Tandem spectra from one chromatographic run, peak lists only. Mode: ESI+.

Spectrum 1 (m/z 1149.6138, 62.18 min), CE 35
++, 10-30%: 771.5374; 792.1544; 818.2118; 819.9326; 826.9712; 867.7590; 870.8225; 877.5183; 905.6139; 912.8861; 927.6506; 939.3685
+++, 30-70%: 770.6965; 827.7313; 876.7415; 962.7194
++++, 70-100%: 926.4473; 961.7521

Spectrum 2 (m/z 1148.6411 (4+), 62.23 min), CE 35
+, 0-10%: 770.8356; 828.1241; 1370.2151
++, 10-30%: 820.4709; 827.2688; 1371.1840; 1371.8867; 1420.2848; 1470.2443; 1471.0525; 1526.9510; 1610.0474
+++, 30-70%: 876.7579; 926.1908; 961.9688; 1336.4131; 1421.0968
++++, 70-100%: 1335.7201

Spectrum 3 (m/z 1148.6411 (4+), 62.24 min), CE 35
+, 0-10%: 812.1221; 952.7957
++, 10-30%: 714.1957; 827.0597; 876.4928; 877.3350; 912.4602; 926.2194; 961.4784; 1334.3816; 1336.3479; 1419.2588; 1673.8074
+++, 30-70%: 770.6393; 1371.1281; 1420.7539; 1470.1975
++++, 70-100%: 1335.6454

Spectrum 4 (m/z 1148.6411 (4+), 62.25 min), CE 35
++, 10-30%: 355.2856; 854.1078; 912.2375; 925.9368; 931.8936; 1027.0345; 1111.3600; 1167.6538
+++, 30-70%: 563.9983; 961.5497; 986.3503; 1087.1250; 1137.4028; 1139.4331; 1486.1613; 1539.9028
++++, 70-100%: 1334.3881; 1370.0721

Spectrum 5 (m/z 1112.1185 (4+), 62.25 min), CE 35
+, 0-10%: 660.9803; 785.3931; 787.5653
++, 10-30%: 655.5298; 687.5604; 718.5783; 903.3352; 912.5541; 1028.5455; 1099.2913
+++, 30-70%: 1023.6674; 1093.2620
++++, 70-100%: 938.8599; 1068.0924

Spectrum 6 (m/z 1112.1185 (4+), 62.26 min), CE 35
+, 0-10%: 649.5308; 706.5204; 1366.6956; 1408.7968; 1409.9220; 1576.6381; 1577.7672
++, 10-30%: 591.9955; 648.6821; 696.2048; 704.8853; 1365.3363; 1366.0909
+++, 30-70%: 705.5641; 1014.0752
++++, 70-100%: 1519.8291; 1520.5057; 1521.1511

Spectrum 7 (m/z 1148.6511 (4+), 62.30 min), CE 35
+, 0-10%: 876.8912
++, 10-30%: 687.5152; 770.4954; 827.5720; 855.3416; 879.1211; 911.8447; 961.6072; 1370.0685; 1419.4712; 1470.4867; 1527.0934; 1610.0624
+++, 30-70%: 926.2051; 1334.5686; 1371.2112; 1420.8138
++++, 70-100%: 1335.6931

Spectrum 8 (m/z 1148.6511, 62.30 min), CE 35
++, 10-30%: 624.3766; 1116.4651; 1129.4584
+++, 30-70%: 694.7576; 729.3217; 753.8977; 777.6038; 826.9694; 961.9293; 984.1666; 996.2278; 1000.3835; 1042.8242; 1130.7588
++++, 70-100%: 600.5383; 936.4987; 1002.4530; 1132.8236

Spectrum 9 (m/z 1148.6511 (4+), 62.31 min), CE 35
+, 0-10%: 912.0531; 962.6199
++, 10-30%: 761.5502; 770.3889; 771.0909; 827.1970; 1371.9525; 1421.5641; 1470.2750; 1471.0486; 1526.9606
+++, 30-70%: 876.7484; 926.4150; 1420.7025
++++, 70-100%: 961.7505; 1335.4519; 1336.2825; 1371.0948

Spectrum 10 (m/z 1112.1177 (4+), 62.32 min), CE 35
+, 0-10%: 592.1543; 648.3428; 705.9631; 860.3998; 1013.5236; 1052.0609; 1366.6107; 1408.8104; 1409.8929; 1410.8716; 1576.7062
++, 10-30%: 649.1260; 1014.2769; 1365.7882; 1519.5907
+++, 30-70%: 705.2438
++++, 70-100%: 1520.2810; 1521.1687

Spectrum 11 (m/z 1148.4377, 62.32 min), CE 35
++, 10-30%: 421.1859; 489.1777; 589.3038; 599.5239; 820.4153; 931.6733; 997.3318; 1088.9580; 1095.3822; 1117.6643; 1129.8120
+++, 30-70%: 817.7488; 875.5630; 1008.7604; 1051.1986; 1109.5392; 1131.1827
++++, 70-100%: 1111.1672

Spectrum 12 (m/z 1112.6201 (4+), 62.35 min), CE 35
++, 10-30%: 583.4142; 591.8484; 860.5651; 861.3689; 922.5059; 927.3929; 944.4146; 993.2393; 1013.0942; 1083.1646; 1085.9263; 1094.6812; 1187.5247; 1409.1427; 1416.7418; 1632.3467
+++, 30-70%: 1518.7522
++++, 70-100%: 1519.3837

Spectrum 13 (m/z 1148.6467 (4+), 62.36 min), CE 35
+, 0-10%: 714.2508; 770.6801; 1469.8567; 1673.6589
++, 10-30%: 826.9882; 876.7239; 905.0155; 926.2717; 961.8811; 1370.7260; 1371.3394; 1371.9677; 1420.5995; 1421.4396; 1470.6171; 1526.8920
+++, 30-70%: 1336.4727
++++, 70-100%: 1335.7037

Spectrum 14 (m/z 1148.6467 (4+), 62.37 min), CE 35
++, 10-30%: 548.4040; 583.4460; 657.6788; 765.1639; 931.8257; 941.4812; 1126.2040; 1165.5641
+++, 30-70%: 617.1646; 710.2925; 729.4155; 753.5559; 802.3089; 962.1001; 986.7622; 1129.5416
++++, 70-100%: 861.7147; 1335.1893

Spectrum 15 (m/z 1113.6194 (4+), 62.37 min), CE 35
+, 0-10%: 592.2008; 696.2838; 1013.5542; 1051.8531; 1366.6644; 1408.8639; 1409.8671; 1410.9083; 1519.4578; 1576.8448; 1577.8536
++, 10-30%: 648.6779; 706.1163; 1014.2778; 1365.8807
+++, 30-70%: 705.2708
++++, 70-100%: 1520.3800; 1521.1908

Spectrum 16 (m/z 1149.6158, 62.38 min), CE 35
+, 0-10%: 762.1578
++, 10-30%: 687.7731; 713.9615; 770.3998; 818.4611; 819.8981; 828.0856; 905.4330; 912.3063; 927.3207; 939.4174
+++, 30-70%: 771.0709; 827.2415; 876.7048; 877.5608; 926.4197; 962.7634
++++, 70-100%: 961.8914

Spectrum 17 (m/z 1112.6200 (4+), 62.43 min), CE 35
++, 10-30%: 439.6332; 483.6614; 548.5767; 612.9625; 639.7196; 797.6664; 894.1652; 910.8578; 960.0590; 1078.7015; 1096.1835; 1413.5822
+++, 30-70%: 704.6415; 943.1088; 1048.0641; 1067.8910; 1519.7887
++++, 70-100%: 1518.9891

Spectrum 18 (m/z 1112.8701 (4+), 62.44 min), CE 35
+, 0-10%: 639.6903; 648.3253; 696.2978; 705.7301; 738.2161; 797.5460; 1014.9369; 1409.7970; 1486.8358; 1576.5718; 1577.3151
++, 10-30%: 1013.9275; 1364.7231; 1365.8376; 1408.7025
+++, 30-70%: 705.1082; 1519.7542
++++, 70-100%: 1520.5439

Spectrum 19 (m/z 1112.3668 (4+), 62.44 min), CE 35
++, 10-30%: 556.7401; 687.5697; 906.1007; 947.1967; 989.5259; 1069.5726
+++, 30-70%: 681.4637; 704.9971; 751.6075; 795.3037; 916.8888; 1000.0133; 1031.5090; 1068.8429; 1081.7168; 1082.4309; 1114.8510
++++, 70-100%: 1518.5477

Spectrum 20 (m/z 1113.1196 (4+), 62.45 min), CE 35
+, 0-10%: 639.6379; 649.4857; 696.2206; 706.1334; 859.5200; 860.3590; 1051.6807; 1364.9910; 1409.7875; 1576.6027
++, 10-30%: 648.6001; 704.8815; 705.5153; 1365.7283; 1408.7633
+++, 30-70%: 1013.8081
++++, 70-100%: 1519.8363; 1520.6713

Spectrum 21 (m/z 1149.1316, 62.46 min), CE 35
++, 10-30%: 687.6774; 706.1799; 714.4521; 726.7887; 771.2437; 804.4811; 813.2820; 820.0458; 862.4384; 912.5269; 917.3052; 927.1195
+++, 30-70%: 770.5667; 827.1560; 905.1924; 926.1857
++++, 70-100%: 876.8027; 961.8696

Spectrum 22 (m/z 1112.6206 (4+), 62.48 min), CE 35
++, 10-30%: 610.7878; 648.5170; 738.7456; 949.6005; 1183.0936; 1409.7831; 1520.7854
+++, 30-70%: 698.3368; 702.4857; 868.4077; 1005.1549; 1069.8282; 1077.1117; 1486.9982; 1518.4039; 1519.1799
++++, 70-100%: 1012.8855; 1519.8734

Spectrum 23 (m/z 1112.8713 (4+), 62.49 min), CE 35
+, 0-10%: 592.1031; 648.4958; 705.5773; 859.9210; 910.5957; 1025.9521; 1188.4625; 1296.8292; 1365.4579; 1408.6836; 1409.9061; 1521.1713; 1576.5712
++, 10-30%: 626.6230; 1013.8728; 1519.4196
+++, 30-70%: 704.8685
++++, 70-100%: 1520.1934

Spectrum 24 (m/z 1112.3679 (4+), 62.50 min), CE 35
++, 10-30%: 939.1591; 1067.2025; 1097.8351; 1364.4850
+++, 30-70%: 407.3204; 675.8047; 913.4474; 1005.4990; 1057.2258; 1070.6803; 1094.5154; 1408.6503
++++, 70-100%: 909.5604; 1093.7656; 1114.7002; 1295.3044; 1477.2856; 1518.6820

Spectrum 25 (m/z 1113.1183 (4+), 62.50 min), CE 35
+, 0-10%: 592.0049; 649.2277; 696.1241; 706.1585; 859.7828; 1408.9620; 1410.1010; 1576.3687; 1577.0785
++, 10-30%: 648.3809; 1013.7754; 1051.5212; 1365.1375; 1365.9449; 1519.2312
+++, 30-70%: 705.1888
++++, 70-100%: 1519.8368; 1520.5177

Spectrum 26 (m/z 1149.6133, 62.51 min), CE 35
++, 10-30%: 687.5793; 762.0211; 771.5026; 820.3165; 828.1008; 862.8987; 869.9655; 877.8361; 905.4218; 906.2190; 939.4495
+++, 30-70%: 770.7618; 827.2938; 926.2083; 927.0690; 962.6814
++++, 70-100%: 876.7930; 961.8689

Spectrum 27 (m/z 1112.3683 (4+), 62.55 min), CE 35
++, 10-30%: 468.4392; 504.4788; 752.5835; 788.8368; 949.3097; 1067.4877; 1068.6470; 1070.1436; 1094.8751
+++, 30-70%: 342.8918; 705.2288; 941.5652; 945.4933; 1018.5171; 1413.2338; 1518.3933
++++, 70-100%: 810.1227; 1093.6272

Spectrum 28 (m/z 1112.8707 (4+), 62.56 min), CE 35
+, 0-10%: 490.8292; 696.5630; 986.1959; 1016.2458; 1052.1041; 1295.7303; 1409.2213; 1551.5334
++, 10-30%: 705.6849; 990.1919; 1013.3284; 1014.0620; 1070.7268; 1365.7192; 1577.0709; 1633.5938
++++, 70-100%: 1519.7937; 1520.5724

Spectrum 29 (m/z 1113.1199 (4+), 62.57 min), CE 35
+, 0-10%: 592.4557; 696.2365; 705.8806; 738.3951; 1295.9949; 1408.9805; 1409.9489; 1471.7469; 1487.0977; 1576.6311
++, 10-30%: 648.7003; 704.9957; 1013.9625; 1365.1888; 1365.8944; 1521.3795
+++, 30-70%: 1519.7308
++++, 70-100%: 1520.4724

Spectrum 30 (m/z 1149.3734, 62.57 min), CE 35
+, 0-10%: 678.8553; 687.9398; 952.8849
++, 10-30%: 714.2349; 770.5471; 818.2140; 820.3811; 826.9473; 877.6757; 905.2979; 912.3090; 917.7612; 939.3342; 962.6675
+++, 30-70%: 827.7705; 926.3298
++++, 70-100%: 876.6868; 961.8413

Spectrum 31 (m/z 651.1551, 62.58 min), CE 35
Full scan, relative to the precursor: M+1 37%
+, 0-10%: 403.3248; 433.1644; 475.2358; 565.1304; 632.4696
+++, 30-70%: 519.1505
++++, 70-100%: 271.0502

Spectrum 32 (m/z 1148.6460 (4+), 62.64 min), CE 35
++, 10-30%: 648.5361; 657.4819; 709.8499; 770.6497; 867.9954; 877.1078; 912.7454; 1469.4709; 1525.3453
+++, 30-70%: 876.4438; 926.2688; 961.4347; 1334.2683; 1336.1278; 1370.6392; 1371.5502
++++, 70-100%: 1335.3928; 1420.7833

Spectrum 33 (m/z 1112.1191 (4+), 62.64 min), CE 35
++, 10-30%: 1364.0145
+++, 30-70%: 367.1815; 1011.5439; 1092.2944; 1093.3240
++++, 70-100%: 856.9465; 880.5730; 1025.2994; 1067.7769; 1075.4841; 1296.0000

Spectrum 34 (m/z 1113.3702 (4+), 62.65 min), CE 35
+, 0-10%: 592.0769; 639.7554; 649.5335; 859.8353; 1408.8488; 1409.9003; 1576.8152; 1577.6440
++, 10-30%: 648.6832; 704.8790; 705.6305; 1013.7625; 1014.5521; 1365.2150; 1366.0604
+++, 30-70%: 1519.7607
++++, 70-100%: 1520.4843; 1521.2919

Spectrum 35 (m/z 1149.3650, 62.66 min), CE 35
+, 0-10%: 762.6677; 771.2815; 819.1328; 827.7915; 869.3016; 870.0083
++, 10-30%: 687.6442; 770.4828; 827.1262; 876.4336; 905.2887; 912.5627; 917.4399; 939.5551; 953.0726
+++, 30-70%: 877.2117
++++, 70-100%: 926.3668; 961.9209

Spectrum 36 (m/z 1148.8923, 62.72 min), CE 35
++, 10-30%: 770.8668; 771.7773; 806.0723; 809.3765; 877.6031; 896.6068; 1022.7892; 1029.2141; 1050.5454; 1079.0737; 1082.3811; 1130.0563
+++, 30-70%: 827.2454; 912.0940; 925.9333; 1067.9672
++++, 70-100%: 876.5845; 961.6869

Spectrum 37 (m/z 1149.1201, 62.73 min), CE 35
+, 0-10%: 917.1768
++, 10-30%: 687.7729; 761.9847; 770.4229; 771.2344; 783.8486; 818.1185; 820.6884; 869.8700; 905.6733; 912.3636; 925.8698; 926.6150; 953.2412; 962.7092
+++, 30-70%: 826.8131
++++, 70-100%: 876.6807; 961.7108

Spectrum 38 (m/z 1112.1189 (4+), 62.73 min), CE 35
++, 10-30%: 355.3172; 1026.0911
+++, 30-70%: 565.9236; 744.8947; 947.7096; 952.8696; 1036.6973; 1075.5508; 1079.3621
++++, 70-100%: 1017.3263; 1518.6779

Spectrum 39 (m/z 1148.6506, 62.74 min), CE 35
++, 10-30%: 641.1118; 662.3749; 759.5403; 833.7738; 1068.5276
+++, 30-70%: 451.2574; 639.2971; 642.8071; 742.5558; 839.5281; 882.6279; 955.7554; 1130.7844
++++, 70-100%: 904.3600; 932.1127; 968.8639; 1011.3868; 1137.5088

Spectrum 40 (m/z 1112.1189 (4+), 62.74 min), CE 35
+, 0-10%: 592.0687; 648.3097; 648.9839; 696.9962; 859.9244; 1013.5450; 1051.9202; 1366.0916; 1408.8787; 1409.8921; 1521.5802; 1577.1302
++, 10-30%: 704.8251; 705.5082; 1014.1869; 1365.2756
+++, 30-70%: 1519.7701
++++, 70-100%: 1520.6455

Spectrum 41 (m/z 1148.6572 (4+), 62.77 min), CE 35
++, 10-30%: 704.9111; 770.2742; 826.8788; 877.1866; 905.0751; 912.0669; 1336.3954; 1357.7369; 1419.5895; 1420.1969; 1470.0605
+++, 30-70%: 876.4762; 926.0858; 961.6407; 1334.5194; 1371.0132; 1420.8898
++++, 70-100%: 1335.5197

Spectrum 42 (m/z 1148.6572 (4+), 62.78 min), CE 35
+, 0-10%: 1421.5182
++, 10-30%: 687.6052; 770.5436; 827.1744; 927.1829; 1370.5397; 1419.8890; 1470.2012; 1471.0011; 1527.1952; 1610.3263
+++, 30-70%: 876.5225; 926.2655; 961.8944; 1371.5695; 1420.8729
++++, 70-100%: 1335.6177; 1336.4326

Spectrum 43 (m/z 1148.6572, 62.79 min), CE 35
+, 0-10%: 784.6088; 1121.6790; 1128.8207
++, 10-30%: 534.3625; 587.4521; 671.1863; 803.5184; 817.7865; 826.8645; 838.4893; 909.3334; 1052.1169; 1053.7932; 1130.8252; 1134.7896
+++, 30-70%: 905.2795; 926.2766
++++, 70-100%: 1129.6753

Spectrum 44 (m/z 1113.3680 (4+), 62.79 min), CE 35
+, 0-10%: 592.1707; 696.2879; 738.3434; 1013.6741; 1052.2628; 1365.2183; 1408.8444; 1409.8357; 1486.8353; 1576.7372; 1577.6910
++, 10-30%: 648.5457; 704.9605; 705.6611; 1014.3062; 1366.0138
+++, 30-70%: 1521.1914
++++, 70-100%: 1520.1591

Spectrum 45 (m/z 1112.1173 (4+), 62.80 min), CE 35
++, 10-30%: 595.0756; 603.5516; 1042.6648; 1053.5210; 1083.8630; 1104.6475
+++, 30-70%: 894.3553; 898.6606; 907.9249; 912.1897; 932.0319; 976.6011; 1024.7701; 1081.8198; 1102.5005
++++, 70-100%: 859.3718; 980.5377; 1022.8188

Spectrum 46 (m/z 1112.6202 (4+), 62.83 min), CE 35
++, 10-30%: 753.6342; 824.5803; 1069.4603; 1093.6047; 1096.0631; 1098.0806; 1136.8456; 1470.3756; 1519.3566; 1519.9678; 1523.3510
+++, 30-70%: 392.8095; 704.9369; 1035.7131; 1038.8027; 1518.4474
++++, 70-100%: 1095.2566; 1575.6803

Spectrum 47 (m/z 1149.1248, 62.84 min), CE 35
+, 0-10%: 687.6614; 771.0989; 819.5116; 862.7614; 867.6123; 904.8568; 962.5723; 1045.6952
++, 10-30%: 770.4044; 818.3920; 897.3286; 905.7495; 912.2767; 917.3839
+++, 30-70%: 827.2682; 876.7363; 926.2927
++++, 70-100%: 961.8085

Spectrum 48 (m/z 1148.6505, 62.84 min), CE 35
++, 10-30%: 599.4832; 617.4720; 666.8344; 723.7638; 770.6813; 827.1826; 838.5449; 890.4893; 915.1572; 938.1591; 1115.8566; 1116.9478; 1130.1011
+++, 30-70%: 820.1757; 862.6923; 893.2815
++++, 70-100%: 926.1550; 961.5842

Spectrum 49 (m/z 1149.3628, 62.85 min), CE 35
+, 0-10%: 813.4828; 818.2810; 820.5332; 848.4297; 869.7792
++, 10-30%: 714.2006; 761.7290; 770.7046; 877.5592; 905.0846; 912.3209; 927.1946; 939.3428; 962.7245
+++, 30-70%: 827.2942; 876.6272; 926.3081
++++, 70-100%: 961.8462

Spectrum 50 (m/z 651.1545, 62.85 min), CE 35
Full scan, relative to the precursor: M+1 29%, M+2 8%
+, 0-10%: 403.1909; 433.1142; 475.2221; 565.2621
+++, 30-70%: 519.1581
++++, 70-100%: 271.0846

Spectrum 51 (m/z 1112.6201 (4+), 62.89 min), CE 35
+, 0-10%: 588.2479; 648.5579; 678.2999; 696.4021; 859.5529; 914.0997; 937.3225; 1077.7839; 1093.7802; 1182.6525; 1295.4607; 1316.8680
++, 10-30%: 534.4955; 1234.8718; 1315.6636; 1520.0581
+++, 30-70%: 705.0373
++++, 70-100%: 1518.5685

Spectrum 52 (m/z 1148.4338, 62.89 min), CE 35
++, 10-30%: 341.3079; 709.3529; 880.8771; 911.5858; 1018.7430; 1103.4993
+++, 30-70%: 855.9956; 934.1110; 1075.5991
++++, 70-100%: 1019.5725; 1129.6874; 1138.7985

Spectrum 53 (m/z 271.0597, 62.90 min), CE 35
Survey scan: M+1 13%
+, 0-10%: 118.9796; 121.0120; 144.9556; 147.0584; 153.9781; 169.0969; 175.1558; 184.9904; 214.9953; 250.1380
++, 10-30%: 202.8870; 211.0776; 225.0653; 229.0852; 230.0363; 243.0002
+++, 30-70%: 253.2772
++++, 70-100%: 152.9642

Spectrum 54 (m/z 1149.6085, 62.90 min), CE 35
++, 10-30%: 687.6266; 714.2634; 762.2112; 770.5562; 771.1790; 820.6348; 827.9987; 867.6913; 877.6500; 912.4558; 927.1877; 939.4360
+++, 30-70%: 827.1193; 905.4015; 961.4906
++++, 70-100%: 876.7615; 926.4149; 962.2458

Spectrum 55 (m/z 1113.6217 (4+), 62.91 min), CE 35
+, 0-10%: 640.0799; 696.3505; 1051.7970; 1365.2260; 1408.8683; 1409.9191; 1577.2491
++, 10-30%: 592.1400; 648.3512; 649.2168; 706.1235; 1365.8323; 1366.6254
+++, 30-70%: 705.2114; 1014.2041; 1519.8160
++++, 70-100%: 1520.4574; 1521.1990

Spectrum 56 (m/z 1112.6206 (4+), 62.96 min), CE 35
+, 0-10%: 569.4169; 797.4691; 936.5608; 1013.7919; 1295.9365
++, 10-30%: 480.2712; 649.6156; 688.0126; 695.9395; 1012.8015; 1073.0637; 1408.8563; 1519.5277; 1520.4083; 1550.5255
+++, 30-70%: 704.8157; 1050.7839
++++, 70-100%: 1518.6687

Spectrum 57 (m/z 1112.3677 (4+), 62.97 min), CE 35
+, 0-10%: 1051.8226
++, 10-30%: 557.4005; 680.9684; 696.2029; 949.4758; 1066.6754; 1067.6504; 1364.1857; 1521.2854
+++, 30-70%: 535.3495; 704.8983; 909.5791; 998.7639; 1089.8108; 1409.0726; 1519.5155
++++, 70-100%: 648.3947; 1518.5685

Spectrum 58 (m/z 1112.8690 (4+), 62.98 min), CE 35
+, 0-10%: 592.1350; 640.3240; 696.4890; 859.4249; 1051.1472; 1364.8350; 1365.4741; 1366.1123; 1409.1021; 1410.0394; 1415.0448; 1576.6669
++, 10-30%: 648.6112; 705.1127; 1013.5002; 1014.1472
+++, 30-70%: 1519.2679
++++, 70-100%: 1520.2424

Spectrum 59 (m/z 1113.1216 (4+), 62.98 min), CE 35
+, 0-10%: 583.6682; 592.5430; 696.9329; 859.7767; 1013.2285; 1014.9369; 1051.4182; 1069.6538; 1408.8007; 1409.9100; 1576.2837; 1577.0771
++, 10-30%: 648.5765; 705.1516; 1013.9186; 1365.4562; 1519.5038
++++, 70-100%: 1520.3861

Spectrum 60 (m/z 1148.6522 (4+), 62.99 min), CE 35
+, 0-10%: 869.7676; 905.8099; 1609.9996
++, 10-30%: 770.6635; 827.2662; 876.4532; 877.1765; 926.3364; 1371.9792; 1420.4181; 1470.2943; 1470.8947; 1527.0526
+++, 30-70%: 961.8815; 1336.5673; 1371.1951; 1421.3168
++++, 70-100%: 1335.7097

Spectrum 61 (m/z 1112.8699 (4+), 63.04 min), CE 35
+, 0-10%: 583.0969; 592.2465; 639.8052; 738.4094; 803.5286; 859.9816; 1051.5466; 1365.9911; 1408.9564; 1410.0730; 1487.0380; 1576.4398
++, 10-30%: 648.2251; 1013.7800; 1365.1689
+++, 30-70%: 705.1980
++++, 70-100%: 1519.8241; 1520.4774

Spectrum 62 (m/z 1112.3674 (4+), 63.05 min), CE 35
++, 10-30%: 526.9870; 696.6086; 743.6873; 836.6151; 863.7281; 950.8500; 994.0344; 1022.0712; 1042.8549; 1077.7693; 1364.5183; 1518.5361
+++, 30-70%: 859.4762; 977.0156; 1024.3036; 1279.7712
++++, 70-100%: 906.9635; 1093.8217

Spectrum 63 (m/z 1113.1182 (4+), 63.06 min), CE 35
+, 0-10%: 592.0338; 649.6548; 696.2252; 706.0048; 860.0326; 1014.5186; 1051.5304; 1295.7734; 1408.8450; 1409.9327; 1521.1198; 1576.4116
++, 10-30%: 648.5959; 705.2617; 1013.7865; 1365.5580
++++, 70-100%: 1519.8383; 1520.4622

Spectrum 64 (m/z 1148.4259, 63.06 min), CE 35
+, 0-10%: 984.7170; 985.5421; 999.4739
++, 10-30%: 496.8970; 618.5038; 683.6219; 820.5660; 823.3943; 854.6042; 924.5632
+++, 30-70%: 652.7068; 678.7073; 898.8694; 1090.1299; 1102.2075; 1130.6461
++++, 70-100%: 1129.7139

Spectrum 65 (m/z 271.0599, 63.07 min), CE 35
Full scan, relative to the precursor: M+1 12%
+, 0-10%: 120.9640; 142.9378; 162.0098; 197.1837; 211.2096; 213.2011; 215.0369; 243.0977; 244.1908; 254.2106
++, 10-30%: 118.9383; 145.0029; 163.0744; 203.1622; 225.1806
+++, 30-70%: 228.9614; 253.0826
++++, 70-100%: 153.0128

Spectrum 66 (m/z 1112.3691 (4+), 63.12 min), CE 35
++, 10-30%: 396.2733; 705.7594; 725.4876; 771.8143; 910.4215; 1067.8140; 1093.4667; 1110.6614; 1149.6599; 1408.7050; 1519.9071
+++, 30-70%: 502.2967; 696.1346; 930.5723; 1012.7826; 1199.4873; 1518.4838
++++, 70-100%: 705.0040

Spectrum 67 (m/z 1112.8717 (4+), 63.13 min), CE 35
+, 0-10%: 634.6222; 639.5469; 696.4706; 738.5588; 803.0941; 859.5873; 1365.2040; 1365.9720; 1408.8141; 1409.8900; 1486.7306
++, 10-30%: 648.5292; 1051.2603; 1576.7477
+++, 30-70%: 705.0774; 1013.6125
++++, 70-100%: 1519.7269; 1520.4211

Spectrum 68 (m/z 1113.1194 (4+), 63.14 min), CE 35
+, 0-10%: 592.0089; 696.3059; 859.7469; 1051.4382; 1295.7451; 1296.9348; 1365.1908; 1365.9626; 1408.8289; 1409.8400; 1576.3325; 1576.9949
++, 10-30%: 648.6498; 704.8928; 705.6456; 1013.7183
+++, 30-70%: 1519.5389
++++, 70-100%: 1520.3197

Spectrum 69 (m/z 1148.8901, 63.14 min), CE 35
++, 10-30%: 698.4390; 734.9792; 763.1000; 770.7493; 800.6698; 811.0857; 813.1893; 827.8442; 869.2834; 876.5442; 889.4357; 912.4431; 955.9434; 1036.6460
+++, 30-70%: 714.1062; 925.9939
++++, 70-100%: 827.0811; 961.4137

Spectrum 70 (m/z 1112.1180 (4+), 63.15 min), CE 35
++, 10-30%: 454.1999; 773.2965; 800.7138; 994.0752; 1038.2439; 1075.7080; 1094.9783
+++, 30-70%: 883.6818; 1060.7258; 1067.1311; 1080.2856; 1083.7633; 1093.6001
++++, 70-100%: 1005.9238

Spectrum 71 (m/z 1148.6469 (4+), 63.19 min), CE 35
++, 10-30%: 961.6089; 1470.5514; 1527.0078; 1582.8165
+++, 30-70%: 726.1258; 770.7141; 827.0591; 862.6335; 875.0049; 912.0042; 926.1421; 1317.4202; 1335.5295; 1369.7196; 1419.6069; 1420.5773; 1468.8671
++++, 70-100%: 1334.4916

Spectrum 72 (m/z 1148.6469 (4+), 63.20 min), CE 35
+, 0-10%: 862.1688; 868.1515; 904.7729; 1420.2085; 1527.4908
++, 10-30%: 770.5078; 1471.0094; 1526.4498
+++, 30-70%: 827.1747; 876.6031; 926.2743; 961.8452; 1370.9366; 1371.7025; 1420.9117; 1470.2506
++++, 70-100%: 1335.3043; 1336.1593

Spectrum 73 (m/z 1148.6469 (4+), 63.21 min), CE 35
++, 10-30%: 648.3754; 687.6151; 783.2958; 819.7657; 876.4550; 952.7546; 968.1494; 1131.6788; 1195.6838; 1582.1799
+++, 30-70%: 911.7264; 961.8333; 1070.2889; 1099.6973; 1165.3774; 1334.4143; 1468.8588
++++, 70-100%: 1369.9432

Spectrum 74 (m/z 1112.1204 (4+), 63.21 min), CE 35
++, 10-30%: 643.1366; 716.4381; 944.7976; 966.4546; 989.6575; 1058.1395
+++, 30-70%: 459.3453; 566.3218; 618.4474; 749.7579; 751.2485; 935.2708; 1093.4316; 1518.3328
++++, 70-100%: 648.4454; 1045.6018; 1067.1852; 1081.7561

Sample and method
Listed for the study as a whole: Petroselinum crispum, blank sample
Instrument: LTQ-FT (Thermo Fisher Scientific)
This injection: organism: Petroselinum crispum; treatment: cultivation shelf grown, 34S labeled; cultivar: Paramount; tissue: shoot
Study: LC-MS analysis of parsley
Repository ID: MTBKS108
